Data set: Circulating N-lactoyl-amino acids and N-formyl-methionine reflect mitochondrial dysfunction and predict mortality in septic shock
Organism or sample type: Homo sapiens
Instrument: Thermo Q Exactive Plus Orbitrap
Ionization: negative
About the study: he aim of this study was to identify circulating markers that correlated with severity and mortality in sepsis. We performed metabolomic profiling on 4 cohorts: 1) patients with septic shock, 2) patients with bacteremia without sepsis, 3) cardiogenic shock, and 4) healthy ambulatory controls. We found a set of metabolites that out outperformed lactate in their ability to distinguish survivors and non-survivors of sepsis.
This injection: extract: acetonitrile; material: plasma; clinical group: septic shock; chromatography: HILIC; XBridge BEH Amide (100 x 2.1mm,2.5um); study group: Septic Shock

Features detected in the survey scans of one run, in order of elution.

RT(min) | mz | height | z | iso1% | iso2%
1.89 | 486.061 | 4.9e4 | - | - | -
1.89 | 511.055 | 4.8e4 | - | - | -
1.89 | 551.017 | 4.6e4 | - | - | -
1.89 | 158.939 | 4.6e4 | - | - | -
1.91 | 243.056 | 6.8e5 | 1 | 11 | -
1.91 | 87.045 | 5.4e5 | - | - | -
1.91 | 211.030 | 3.6e5 | - | - | -
1.91 | 156.024 | 3.4e5 | - | - | -
1.91 | 211.084 | 2.6e5 | - | - | -
1.91 | 151.076 | 2.2e5 | - | - | -
1.91 | 432.981 | 1.9e5 | - | - | -
1.91 | 108.020 | 1.8e5 | - | - | -
1.91 | 149.987 | 1.8e5 | - | - | -
1.91 | 127.077 | 1.6e5 | - | - | -
1.91 | 140.969 | 1.2e5 | - | - | -
1.91 | 130.051 | 1.2e5 | - | - | -
1.91 | 213.045 | 1.1e5 | - | - | -
1.91 | 220.976 | 9.0e4 | - | - | -
1.91 | 434.978 | 8.9e4 | - | - | -
1.91 | 199.019 | 8.1e4 | - | - | -
1.91 | 181.995 | 7.5e4 | - | - | -
1.91 | 288.603 | 6.5e4 | - | - | -
1.91 | 329.115 | 6.0e4 | - | - | -
1.91 | 553.014 | 5.5e4 | - | - | -
1.91 | 311.104 | 4.9e4 | - | - | -
1.93 | 205.044 | 1.0e6 | - | - | -
1.93 | 175.025 | 6.2e5 | 1 | 7 | -
1.93 | 96.960 | 1.3e5 | - | - | -
1.93 | 197.043 | 8.3e4 | - | - | -
1.93 | 367.038 | 8.2e4 | - | - | -
1.93 | 160.040 | 7.8e4 | - | - | -
1.93 | 183.066 | 5.4e4 | - | - | -
1.93 | 735.294 | 5.0e4 | - | - | -
1.95 | 213.063 | 1.3e5 | - | - | -
1.95 | 347.172 | 1.1e5 | - | - | -
1.95 | 209.082 | 9.7e4 | - | - | -
1.95 | 222.023 | 8.4e4 | - | - | -
1.95 | 374.082 | 8.0e4 | - | - | -
1.95 | 397.224 | 6.9e4 | - | - | -
1.95 | 191.035 | 6.3e4 | - | - | -
1.97 | 99.020 | 2.4e5 | - | - | -
1.97 | 451.307 | 8.2e4 | - | - | -
1.97 | 223.055 | 8.1e4 | - | - | -
1.97 | 199.109 | 7.2e4 | - | - | -
1.97 | 208.061 | 6.8e4 | - | - | -
1.97 | 169.098 | 6.3e4 | - | - | -
1.97 | 146.082 | 5.7e4 | - | - | -
1.97 | 518.045 | 4.6e4 | - | - | -
1.99 | 298.076 | 4.1e5 | 1 | 16 | -
1.99 | 447.206 | 9.3e4 | - | - | -
1.99 | 295.122 | 8.2e4 | - | - | -
1.99 | 183.078 | 6.8e4 | - | - | -
1.99 | 187.098 | 5.9e4 | - | - | -
1.99 | 271.094 | 4.6e4 | - | - | -
2.01 | 80.917 | 3.2e5 | - | - | -
2.01 | 78.919 | 2.8e5 | - | - | -
2.01 | 204.124 | 1.7e5 | - | - | -
2.01 | 221.067 | 1.4e5 | - | - | -
2.01 | 227.129 | 1.3e5 | - | - | -
2.01 | 358.105 | 1.2e5 | - | - | -
2.01 | 200.129 | 1.1e5 | - | - | -
2.01 | 311.223 | 9.1e4 | - | - | -
2.01 | 178.015 | 9.0e4 | - | - | -
2.01 | 405.211 | 8.0e4 | - | - | -
2.01 | 214.055 | 7.7e4 | - | - | -
2.01 | 209.014 | 6.9e4 | - | - | -
2.01 | 701.358 | 6.8e4 | - | - | -
2.01 | 213.008 | 5.7e4 | - | - | -
2.01 | 136.991 | 5.4e4 | - | - | -
2.01 | 143.035 | 4.7e4 | - | - | -
2.03 | 147.045 | 4.7e5 | - | - | -
2.03 | 102.020 | 3.7e5 | - | - | -
2.03 | 179.035 | 2.8e5 | - | - | -
2.03 | 119.050 | 2.2e5 | - | - | -
2.03 | 115.043 | 1.3e5 | - | - | -
2.03 | 410.987 | 9.1e4 | - | - | -
2.03 | 370.159 | 7.3e4 | - | - | -
2.03 | 150.023 | 6.8e4 | - | - | -
2.03 | 114.999 | 6.2e4 | - | - | -
2.05 | 476.931 | 2.1e5 | - | - | -
2.05 | 242.177 | 1.9e5 | - | - | -
2.05 | 478.929 | 1.5e5 | - | - | -
2.05 | 474.933 | 1.1e5 | - | - | -
2.05 | 163.051 | 7.2e4 | - | - | -
2.05 | 412.985 | 6.9e4 | - | - | -
2.05 | 886.554 | 5.6e4 | - | - | -
2.05 | 429.234 | 4.8e4 | - | - | -
2.07 | 125.036 | 1.6e5 | - | - | -
2.07 | 134.047 | 5.9e4 | - | - | -
2.09 | 551.054 | 4.3e5 | 1 | 26 | 100
2.09 | 127.040 | 4.0e5 | - | - | -
2.09 | 331.130 | 1.8e5 | 1 | 21 | -
2.09 | 391.286 | 8.4e4 | - | - | -
2.09 | 564.106 | 6.8e4 | - | - | -
2.09 | 214.018 | 5.0e4 | - | - | -
2.09 | 253.065 | 5.0e4 | - | - | -
2.09 | 293.140 | 4.7e4 | - | - | -
2.09 | 242.970 | 4.6e4 | - | - | -
2.11 | 115.004 | 6.4e5 | - | - | -
2.11 | 565.989 | 4.4e5 | 1 | 24 | -
